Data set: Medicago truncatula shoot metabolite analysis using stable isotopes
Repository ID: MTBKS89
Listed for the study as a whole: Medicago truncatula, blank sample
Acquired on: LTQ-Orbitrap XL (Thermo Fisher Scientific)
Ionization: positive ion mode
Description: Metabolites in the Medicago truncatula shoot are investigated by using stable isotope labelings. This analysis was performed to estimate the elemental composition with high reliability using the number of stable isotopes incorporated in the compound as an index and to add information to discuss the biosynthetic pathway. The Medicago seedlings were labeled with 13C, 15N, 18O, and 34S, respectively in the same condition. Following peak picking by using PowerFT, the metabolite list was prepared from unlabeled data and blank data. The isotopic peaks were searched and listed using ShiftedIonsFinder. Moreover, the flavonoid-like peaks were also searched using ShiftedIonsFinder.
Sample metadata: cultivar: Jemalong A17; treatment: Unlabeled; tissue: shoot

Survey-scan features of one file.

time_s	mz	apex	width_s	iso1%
3034	852.585	1.1e5	23	46
3036	1008.461	1.1e5	15	56
3041	502.390	3.2e5	15	37
3051	718.540	1.7e5	89	-
3053	408.369	1.0e5	12	23
3055	742.540	2.3e5	92	47
3055	468.333	1.2e5	13	30
3055	668.548	1.1e5	36	46
3056	754.512	1.2e5	21	40
3060	888.440	1.2e5	18	55
3062	540.464	1.3e5	24	33
3067	766.512	5.5e5	16	45
3067	743.436	2.4e5	15	47
3069	908.409	1.5e5	11	54
3069	738.480	1.0e5	16	41
3075	710.520	2.9e5	82	17
3082	736.545	1.7e5	92	47
3084	834.575	1.2e5	22	50
3084	504.406	1.1e5	14	33
3084	468.333	9.7e4	18	28
3088	670.527	1.5e5	20	44
3088	415.044	1.0e5	18	-
3097	818.580	1.2e5	32	51
3099	375.269	1.0e5	10	21
3103	783.504	2.1e5	21	49
3105	778.548	1.9e5	21	44
3116	754.546	4.1e5	25	41
3120	888.440	1.8e5	16	52
3125	852.585	5.9e5	25	53
3125	829.509	2.5e5	25	50
3130	908.409	3.2e5	14	52
3134	958.649	1.5e5	25	59
3134	702.496	1.0e5	14	40
3137	450.323	4.9e5	43	27
3137	506.422	3.5e5	18	34
3137	761.627	2.1e5	32	47
3139	716.569	3.1e5	30	41
3139	672.522	2.5e5	23	44
3141	738.551	1.4e5	30	46
3146	716.606	3.7e5	219	46
3146	438.271	1.0e5	223	23
3148	482.297	1.1e5	385	-
3148	668.548	1.1e5	23	37
3160	850.569	4.5e5	17	54
3160	827.494	3.0e5	17	51
3160	848.627	1.3e5	26	57
3162	952.304	1.8e5	45	84
3165	582.209	1.1e5	10	33
3165	733.594	1.1e5	22	50
3167	688.538	1.6e5	27	40
3167	984.664	1.2e5	22	62
3167	988.696	1.2e5	34	51
3167	961.588	9.9e4	22	52
3179	361.235	1.1e5	14	21
3184	692.496	1.1e5	14	40
3188	486.395	2.9e5	13	32
3191	908.409	1.6e5	13	52
3193	754.546	6.7e5	42	44
3195	724.508	1.1e5	24	45
3197	850.569	1.3e5	18	48
3202	708.543	1.1e5	20	45
3204	617.422	6.4e5	18	45
3206	615.406	2.3e5	18	43
3208	698.501	1.4e5	25	49
3213	984.664	5.7e5	29	60
3215	956.633	2.9e5	27	57
3217	961.588	4.3e5	32	55
3217	1101.342	1.4e5	108	78
3222	852.585	2.9e5	21	50
3222	829.509	2.0e5	19	49
3222	824.554	1.1e5	21	49
3229	1100.342	1.5e5	101	-
3231	810.611	1.0e5	21	52
3236	508.437	1.4e5	20	37
3238	827.494	1.8e5	13	52
3238	850.570	1.5e5	15	53
3243	724.508	1.1e5	24	43
3253	775.538	1.2e5	34	50
3260	614.488	4.2e5	34	-
3275	506.422	1.7e5	15	34
3279	813.493	1.0e5	59	51
3288	717.609	1.4e5	92	-
3290	256.264	1.7e5	16	15
3295	811.498	4.4e5	27	48
3295	834.574	4.3e5	25	52
3295	716.605	3.1e5	131	-
3297	806.543	1.3e5	27	49
3304	1026.322	1.2e5	54	82
3304	987.604	1.1e5	25	63
3326	656.227	3.3e5	14	45
3326	593.277	1.3e5	14	31
3326	628.196	1.0e5	11	36
3331	668.547	1.3e5	26	49
3333	951.604	3.3e5	33	55
3333	974.680	2.2e5	29	61
3338	946.648	2.5e5	29	53
3341	935.572	9.8e4	24	53
3355	583.416	1.5e5	22	39
3355	850.253	1.3e5	27	64
3358	429.374	4.1e5	30	31
3365	804.265	2.5e5	22	59
3380	471.106	9.6e4	20	18
3383	560.388	1.3e5	15	36
3385	512.505	1.3e5	22	35
3401	567.421	3.7e5	25	-
3401	551.426	2.0e5	21	41
3401	601.427	1.3e5	25	-
3415	945.557	1.4e5	11	-
